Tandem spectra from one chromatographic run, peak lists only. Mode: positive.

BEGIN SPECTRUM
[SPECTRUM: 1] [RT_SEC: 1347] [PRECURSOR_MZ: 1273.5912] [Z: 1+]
mass;int (%)
525.198;14
581.192;40
637.289;100
638.051;4
END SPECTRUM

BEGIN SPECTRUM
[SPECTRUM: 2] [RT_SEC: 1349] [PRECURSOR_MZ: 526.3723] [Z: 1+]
mass;int (%)
184.012;20
184.990;9
185.994;6
469.099;20
470.073;100
471.038;4
508.354;31
END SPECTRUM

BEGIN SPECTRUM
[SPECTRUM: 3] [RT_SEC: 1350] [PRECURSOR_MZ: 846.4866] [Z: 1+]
mass;int (%)
183.995;35
210.127;9
562.060;4
564.332;3
575.430;4
601.453;5
659.502;6
660.540;10
661.657;100
662.494;6
759.330;3
810.603;8
828.461;24
829.726;6
END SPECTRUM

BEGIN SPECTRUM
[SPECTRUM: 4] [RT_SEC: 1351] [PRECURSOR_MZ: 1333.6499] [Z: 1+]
mass;int (%)
487.316;25
521.269;29
546.384;62
696.426;55
810.622;24
1015.423;25
1016.866;59
1083.770;21
1230.368;42
1252.737;21
1261.252;28
1275.480;29
1313.569;32
1333.652;100
END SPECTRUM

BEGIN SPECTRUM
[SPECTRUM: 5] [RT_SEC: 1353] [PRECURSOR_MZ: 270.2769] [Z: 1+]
mass;int (%)
158.099;100
159.061;4
224.118;3
228.225;3
234.209;5
252.209;27
253.196;15
END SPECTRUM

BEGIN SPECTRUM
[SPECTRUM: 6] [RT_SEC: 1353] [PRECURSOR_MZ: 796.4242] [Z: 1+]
mass;int (%)
104.106;8
120.130;6
123.113;6
130.994;7
142.122;9
184.072;100
337.835;6
346.314;6
525.156;18
526.162;9
606.974;8
659.279;17
660.279;9
736.264;11
END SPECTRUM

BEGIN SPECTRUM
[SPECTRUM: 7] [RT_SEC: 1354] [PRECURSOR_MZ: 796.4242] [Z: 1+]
mass;int (%)
183.952;23
593.868;13
610.352;10
653.394;10
655.585;57
659.418;40
696.178;9
697.295;10
736.352;60
737.427;54
738.532;13
760.515;9
778.414;100
779.376;20
END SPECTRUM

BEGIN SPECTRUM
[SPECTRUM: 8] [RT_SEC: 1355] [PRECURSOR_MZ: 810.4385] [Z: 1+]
mass;int (%)
174.154;18
184.095;100
185.077;10
625.561;83
659.359;12
660.413;16
669.507;13
707.275;14
723.641;10
750.449;37
751.637;61
752.536;11
767.104;11
792.620;36
END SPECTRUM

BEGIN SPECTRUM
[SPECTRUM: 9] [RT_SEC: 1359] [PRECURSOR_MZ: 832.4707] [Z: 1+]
mass;int (%)
183.986;40
196.126;46
197.137;33
356.244;29
648.545;55
659.359;67
660.269;45
746.629;21
761.552;23
773.492;41
774.462;84
791.222;34
803.705;31
815.492;100
END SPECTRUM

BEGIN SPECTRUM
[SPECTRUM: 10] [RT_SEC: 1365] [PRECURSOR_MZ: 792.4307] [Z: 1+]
mass;int (%)
184.056;7
605.683;12
606.600;15
607.576;100
608.569;3
637.381;7
651.597;29
659.367;16
732.016;5
774.403;10
775.342;7
END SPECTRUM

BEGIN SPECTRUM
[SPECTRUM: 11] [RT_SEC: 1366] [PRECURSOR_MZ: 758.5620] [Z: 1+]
mass;int (%)
184.039;100
281.007;7
283.205;19
503.148;6
659.292;11
699.549;6
741.533;35
END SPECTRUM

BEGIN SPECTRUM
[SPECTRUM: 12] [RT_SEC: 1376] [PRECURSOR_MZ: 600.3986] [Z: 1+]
mass;int (%)
183.959;75
540.181;4
542.317;5
582.366;100
583.394;10
END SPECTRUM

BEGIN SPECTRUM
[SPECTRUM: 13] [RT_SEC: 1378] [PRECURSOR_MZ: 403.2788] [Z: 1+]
mass;int (%)
216.123;3
273.265;3
283.240;8
284.288;6
311.299;6
329.200;28
343.139;13
345.088;4
361.007;5
367.380;5
368.149;3
385.246;52
386.283;4
403.277;100
END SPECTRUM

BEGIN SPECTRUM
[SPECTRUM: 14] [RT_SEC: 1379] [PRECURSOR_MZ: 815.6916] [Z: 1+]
mass;int (%)
184.046;66
185.058;3
478.348;8
629.545;9
630.530;100
631.361;5
670.319;3
755.692;6
756.504;5
757.502;7
779.548;3
797.634;25
END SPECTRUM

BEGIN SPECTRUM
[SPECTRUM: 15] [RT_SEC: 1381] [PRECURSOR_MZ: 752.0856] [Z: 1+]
mass;int (%)
171.039;13
364.292;6
392.240;5
611.607;6
692.708;3
693.501;5
708.169;4
730.364;3
732.941;3
734.369;41
735.016;100
736.108;4
END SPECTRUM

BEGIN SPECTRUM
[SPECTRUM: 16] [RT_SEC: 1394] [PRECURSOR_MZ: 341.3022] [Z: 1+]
mass;int (%)
81.111;30
95.037;29
109.104;27
111.065;24
123.002;19
136.985;18
267.067;32
281.170;35
283.187;100
285.172;80
299.226;25
323.286;52
324.126;17
324.877;28
END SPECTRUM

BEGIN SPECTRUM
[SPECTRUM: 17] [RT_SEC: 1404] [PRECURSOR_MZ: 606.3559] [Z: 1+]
mass;int (%)
184.095;4
240.069;9
265.183;5
266.172;5
321.909;39
364.268;14
516.281;14
529.642;5
546.298;56
547.313;47
548.207;4
553.872;3
588.255;100
589.255;6
END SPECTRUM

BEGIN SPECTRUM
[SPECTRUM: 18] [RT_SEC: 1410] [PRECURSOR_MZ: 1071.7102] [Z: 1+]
mass;int (%)
104.106;100
105.110;17
146.981;7
487.276;57
488.279;73
489.281;38
546.348;17
547.352;27
548.355;20
END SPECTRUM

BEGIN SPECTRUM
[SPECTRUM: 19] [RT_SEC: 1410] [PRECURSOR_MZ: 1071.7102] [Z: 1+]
mass;int (%)
487.213;13
488.258;21
489.310;11
538.407;3
539.410;6
540.427;3
546.335;73
547.330;100
548.326;80
627.502;4
628.417;7
629.464;4
968.661;6
982.668;7
END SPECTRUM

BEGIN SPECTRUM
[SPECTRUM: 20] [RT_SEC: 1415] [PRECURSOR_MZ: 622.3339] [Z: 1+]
mass;int (%)
184.008;26
459.314;5
503.347;10
506.365;11
562.298;100
563.368;24
604.416;4
END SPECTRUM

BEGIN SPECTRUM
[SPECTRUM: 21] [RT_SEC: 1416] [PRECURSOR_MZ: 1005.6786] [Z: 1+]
mass;int (%)
457.671;6
482.472;66
506.656;14
524.433;100
525.460;8
546.390;6
778.502;6
888.821;9
901.492;7
902.686;10
946.683;9
970.031;8
987.724;8
988.748;6
END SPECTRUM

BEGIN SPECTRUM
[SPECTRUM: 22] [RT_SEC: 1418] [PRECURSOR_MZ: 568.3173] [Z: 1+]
mass;int (%)
90.942;5
104.106;73
178.948;5
184.072;100
304.667;4
371.339;5
465.231;30
550.320;7
568.318;43
END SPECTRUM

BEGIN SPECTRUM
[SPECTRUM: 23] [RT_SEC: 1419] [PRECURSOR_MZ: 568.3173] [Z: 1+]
mass;int (%)
184.006;10
301.146;5
438.020;4
465.254;100
466.193;6
498.345;5
508.370;7
509.234;12
510.339;29
523.523;8
532.238;7
538.018;6
550.392;44
551.349;31
END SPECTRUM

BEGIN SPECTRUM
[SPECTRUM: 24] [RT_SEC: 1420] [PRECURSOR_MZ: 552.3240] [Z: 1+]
mass;int (%)
184.102;18
212.072;8
295.117;44
296.131;52
422.287;8
496.359;14
506.361;71
507.334;34
508.213;7
524.380;70
525.543;10
534.354;100
535.286;38
543.394;13
END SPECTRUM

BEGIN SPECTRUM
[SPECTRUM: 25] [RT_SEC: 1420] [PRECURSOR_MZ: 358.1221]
mass;int (%)
104.107;84
118.034;10
133.109;12
148.898;14
170.113;14
184.072;100
203.175;12
284.290;31
316.860;12
358.124;92
END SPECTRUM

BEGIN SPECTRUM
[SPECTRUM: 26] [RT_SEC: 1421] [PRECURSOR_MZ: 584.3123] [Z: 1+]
mass;int (%)
183.958;15
311.127;14
371.197;19
443.367;12
503.456;17
521.408;29
525.366;47
526.414;67
527.263;15
528.294;16
539.282;20
552.447;29
566.428;76
567.409;100
END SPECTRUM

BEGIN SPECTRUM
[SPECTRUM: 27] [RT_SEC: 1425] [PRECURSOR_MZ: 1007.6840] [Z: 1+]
mass;int (%)
465.296;9
524.332;7
525.336;8
526.260;100
527.435;4
588.306;7
649.353;4
885.573;11
946.526;37
947.656;3
948.647;7
989.666;6
END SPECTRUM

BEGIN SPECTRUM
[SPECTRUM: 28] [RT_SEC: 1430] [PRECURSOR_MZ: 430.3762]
mass;int (%)
268.216;11
269.238;5
318.951;4
320.870;12
342.044;5
369.287;7
370.362;83
371.274;100
415.222;6
END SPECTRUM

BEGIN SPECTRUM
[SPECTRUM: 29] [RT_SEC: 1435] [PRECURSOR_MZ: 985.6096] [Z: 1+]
mass;int (%)
443.221;3
461.261;6
504.275;74
566.250;3
627.308;6
863.496;44
906.474;3
924.515;100
942.557;9
967.661;3
END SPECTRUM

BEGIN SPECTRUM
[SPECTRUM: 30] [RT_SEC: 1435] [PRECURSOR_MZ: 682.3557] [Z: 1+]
mass;int (%)
184.072;26
185.075;6
337.021;11
393.083;21
469.114;7
525.176;43
581.238;100
637.299;11
END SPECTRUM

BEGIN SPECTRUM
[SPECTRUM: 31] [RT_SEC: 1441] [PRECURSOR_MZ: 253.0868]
mass;int (%)
138.044;28
139.087;5
178.204;18
193.104;8
194.163;4
195.033;9
196.097;72
210.972;11
235.132;100
236.131;44
END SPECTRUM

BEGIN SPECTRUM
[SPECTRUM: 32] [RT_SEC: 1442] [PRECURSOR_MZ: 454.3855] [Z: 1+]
mass;int (%)
241.109;10
255.051;17
269.154;24
275.211;17
283.112;20
293.219;28
297.222;30
311.172;29
325.188;24
339.188;17
395.266;100
396.327;9
436.262;32
437.280;11
END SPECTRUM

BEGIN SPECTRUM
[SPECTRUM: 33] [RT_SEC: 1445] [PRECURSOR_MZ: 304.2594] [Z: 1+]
mass;int (%)
167.087;5
199.150;5
206.045;6
211.131;6
241.234;5
244.125;7
247.272;8
258.273;16
259.145;9
261.254;9
269.190;8
286.326;37
287.360;25
304.260;100
END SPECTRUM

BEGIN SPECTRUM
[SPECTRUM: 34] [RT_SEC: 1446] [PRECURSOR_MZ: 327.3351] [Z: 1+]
mass;int (%)
174.970;16
187.180;13
247.168;8
250.928;60
251.971;14
253.029;100
255.179;7
268.186;21
269.259;9
283.218;31
286.259;10
292.890;9
310.221;48
311.095;61
END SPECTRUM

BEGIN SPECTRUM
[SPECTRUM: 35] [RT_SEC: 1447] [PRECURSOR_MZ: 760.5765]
mass;int (%)
183.986;78
504.237;100
505.191;4
575.413;4
587.439;3
619.439;23
699.455;31
728.384;8
END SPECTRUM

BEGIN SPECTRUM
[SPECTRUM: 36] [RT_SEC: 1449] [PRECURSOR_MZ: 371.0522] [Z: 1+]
mass;int (%)
129.008;11
147.013;7
194.969;25
241.178;9
259.166;29
295.044;16
309.266;5
310.975;21
328.923;100
330.119;14
352.366;6
353.132;31
354.175;7
355.009;31
END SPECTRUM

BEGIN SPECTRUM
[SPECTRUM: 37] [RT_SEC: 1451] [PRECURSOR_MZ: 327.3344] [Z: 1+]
mass;int (%)
113.097;6
123.146;7
193.169;6
211.122;8
213.081;7
237.105;6
249.253;6
250.987;100
253.150;19
267.257;20
291.054;10
295.171;11
309.134;56
310.162;14
END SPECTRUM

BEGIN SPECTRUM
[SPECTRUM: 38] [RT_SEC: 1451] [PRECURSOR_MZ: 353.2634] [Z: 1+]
mass;int (%)
123.092;3
177.146;2
193.228;3
223.075;2
265.259;3
279.238;3
289.257;2
293.039;11
295.240;9
312.172;3
317.381;9
335.277;32
336.227;6
353.265;100
END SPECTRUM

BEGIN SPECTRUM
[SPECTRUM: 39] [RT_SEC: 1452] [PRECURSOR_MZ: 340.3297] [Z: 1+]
mass;int (%)
95.118;9
109.146;13
248.221;9
265.167;13
266.275;13
267.241;9
279.296;13
280.166;100
281.164;25
285.354;15
295.338;13
298.104;24
322.234;52
323.233;26
END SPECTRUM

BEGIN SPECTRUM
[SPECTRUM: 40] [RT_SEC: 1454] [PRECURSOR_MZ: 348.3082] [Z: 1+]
mass;int (%)
89.046;9
107.027;46
113.063;14
150.998;11
152.089;8
185.046;10
276.100;7
282.068;10
285.137;17
290.025;11
291.193;15
303.267;48
330.245;56
331.172;100
END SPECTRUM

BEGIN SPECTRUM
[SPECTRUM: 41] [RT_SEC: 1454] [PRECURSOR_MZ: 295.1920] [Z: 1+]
mass;int (%)
221.086;6
223.155;14
235.090;18
237.212;9
238.262;10
239.039;7
249.233;8
252.221;7
259.171;8
263.330;8
266.865;6
277.147;100
278.074;12
295.188;20
END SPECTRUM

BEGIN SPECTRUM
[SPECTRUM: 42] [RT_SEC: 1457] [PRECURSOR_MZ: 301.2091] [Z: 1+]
mass;int (%)
102.912;4
109.101;4
125.925;4
189.123;4
240.230;18
244.179;43
260.964;3
284.264;94
301.209;100
END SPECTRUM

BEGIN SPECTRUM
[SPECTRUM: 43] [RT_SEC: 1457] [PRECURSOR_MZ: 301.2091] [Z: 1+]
mass;int (%)
244.201;11
283.261;16
284.235;100
END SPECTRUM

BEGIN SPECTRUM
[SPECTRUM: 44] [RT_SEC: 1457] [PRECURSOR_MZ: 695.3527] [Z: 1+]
mass;int (%)
104.107;6
138.923;3
146.980;8
157.132;10
184.072;100
185.075;18
374.792;3
374.989;3
417.192;4
439.255;4
472.651;3
506.359;5
516.528;4
575.509;4
END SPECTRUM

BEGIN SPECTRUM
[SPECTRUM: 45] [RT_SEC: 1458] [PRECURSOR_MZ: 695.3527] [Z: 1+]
mass;int (%)
184.013;77
417.280;21
439.267;24
571.436;49
582.288;23
597.512;45
613.488;21
632.459;22
635.516;100
636.468;20
637.488;33
651.221;23
676.985;21
677.626;55
END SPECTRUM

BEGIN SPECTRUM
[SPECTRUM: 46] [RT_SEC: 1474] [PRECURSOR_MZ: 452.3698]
mass;int (%)
152.996;7
184.202;17
258.295;19
259.193;13
365.275;25
378.263;35
389.155;13
392.216;20
393.335;41
394.297;12
395.059;8
407.273;42
434.270;100
435.369;59
END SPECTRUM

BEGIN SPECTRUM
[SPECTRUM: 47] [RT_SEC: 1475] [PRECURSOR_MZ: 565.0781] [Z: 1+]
mass;int (%)
371.002;100
505.440;8
506.306;4
546.417;8
547.360;21
548.247;5
END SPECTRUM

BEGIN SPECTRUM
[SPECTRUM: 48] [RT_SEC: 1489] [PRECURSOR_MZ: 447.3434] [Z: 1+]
mass;int (%)
141.098;60
163.002;9
253.206;12
289.144;92
307.236;31
311.345;7
387.183;48
388.380;13
389.239;9
405.248;10
429.370;29
430.955;100
431.825;11
439.030;45
END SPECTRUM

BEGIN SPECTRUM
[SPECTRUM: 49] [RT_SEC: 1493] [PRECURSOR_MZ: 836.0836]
mass;int (%)
184.037;7
650.607;3
651.512;82
652.520;5
738.534;3
748.630;8
749.560;9
776.301;100
777.636;22
818.259;28
819.194;6
END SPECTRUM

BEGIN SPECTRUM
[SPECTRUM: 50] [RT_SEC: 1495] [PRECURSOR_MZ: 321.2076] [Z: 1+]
mass;int (%)
148.910;13
169.082;10
191.163;13
207.125;10
209.062;15
211.057;25
233.135;14
249.245;15
258.217;13
261.037;29
264.194;28
285.294;23
303.182;100
304.277;44
END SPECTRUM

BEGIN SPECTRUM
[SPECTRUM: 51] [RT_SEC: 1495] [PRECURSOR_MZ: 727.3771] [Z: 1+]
mass;int (%)
94.055;4
110.066;4
130.054;4
146.981;6
184.072;27
201.826;4
261.912;4
311.174;4
327.224;5
371.223;100
389.255;5
468.963;4
484.937;4
643.434;4
END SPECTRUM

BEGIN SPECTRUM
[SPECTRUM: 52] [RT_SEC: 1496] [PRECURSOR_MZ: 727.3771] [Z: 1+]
mass;int (%)
184.043;13
363.291;10
371.271;94
405.294;9
408.327;10
445.272;59
509.561;9
544.500;8
629.569;51
667.399;23
668.578;49
669.562;100
709.480;54
718.975;8
END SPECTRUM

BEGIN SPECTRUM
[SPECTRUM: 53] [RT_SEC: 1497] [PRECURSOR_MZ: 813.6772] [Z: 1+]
mass;int (%)
183.988;74
185.032;4
627.536;9
628.537;100
629.552;5
726.582;6
728.606;4
754.605;5
755.599;3
756.594;5
770.541;4
777.501;4
795.620;18
796.555;7
END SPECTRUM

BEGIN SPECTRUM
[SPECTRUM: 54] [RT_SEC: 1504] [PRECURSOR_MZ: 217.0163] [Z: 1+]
mass;int (%)
95.113;7
111.047;10
113.913;13
129.097;38
133.174;18
135.162;10
143.173;18
155.077;21
157.151;93
157.979;100
173.109;93
175.051;22
176.042;12
199.187;80
END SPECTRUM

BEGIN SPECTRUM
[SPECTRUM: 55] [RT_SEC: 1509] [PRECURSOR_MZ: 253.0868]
mass;int (%)
138.074;25
178.142;18
180.134;3
193.244;12
194.188;4
195.067;10
196.136;67
197.212;3
210.863;26
217.203;6
235.141;100
236.133;37
END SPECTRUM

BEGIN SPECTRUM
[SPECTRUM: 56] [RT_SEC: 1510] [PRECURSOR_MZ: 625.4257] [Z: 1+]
mass;int (%)
219.165;13
295.196;12
296.107;7
370.165;9
432.416;13
437.310;100
527.454;10
549.425;25
564.095;7
565.359;9
566.495;8
567.460;86
607.435;27
608.418;55
END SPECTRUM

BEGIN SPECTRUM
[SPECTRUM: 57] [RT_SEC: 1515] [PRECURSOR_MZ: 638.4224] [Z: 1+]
mass;int (%)
356.285;20
357.188;44
378.397;5
413.231;5
451.146;6
545.631;6
562.393;7
576.566;5
579.374;11
581.480;24
582.546;40
583.329;100
621.537;37
622.642;7
END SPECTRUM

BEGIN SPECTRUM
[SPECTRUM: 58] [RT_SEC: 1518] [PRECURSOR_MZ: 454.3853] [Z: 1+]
mass;int (%)
255.099;12
269.144;22
275.276;12
283.148;24
293.185;32
297.287;17
311.178;22
325.138;21
339.233;15
394.217;12
395.234;100
396.179;17
436.360;64
437.215;24
END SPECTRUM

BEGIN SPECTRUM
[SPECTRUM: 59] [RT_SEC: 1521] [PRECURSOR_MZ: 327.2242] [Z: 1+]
mass;int (%)
137.139;4
175.054;9
183.066;5
193.247;4
197.186;5
235.131;6
250.937;100
253.205;15
267.174;44
268.149;4
291.207;4
295.194;26
309.287;35
310.340;37
END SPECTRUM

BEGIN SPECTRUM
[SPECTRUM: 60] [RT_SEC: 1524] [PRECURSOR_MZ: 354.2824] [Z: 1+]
mass;int (%)
103.031;100
175.045;65
336.377;9
337.177;34
END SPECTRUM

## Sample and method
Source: Mus musculus
Material: lung
Method: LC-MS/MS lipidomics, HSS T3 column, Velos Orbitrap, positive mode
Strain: C57BL/6J
Study: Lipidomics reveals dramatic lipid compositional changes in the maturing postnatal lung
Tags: lipidomics, metabolomics, lung, development, proteomics
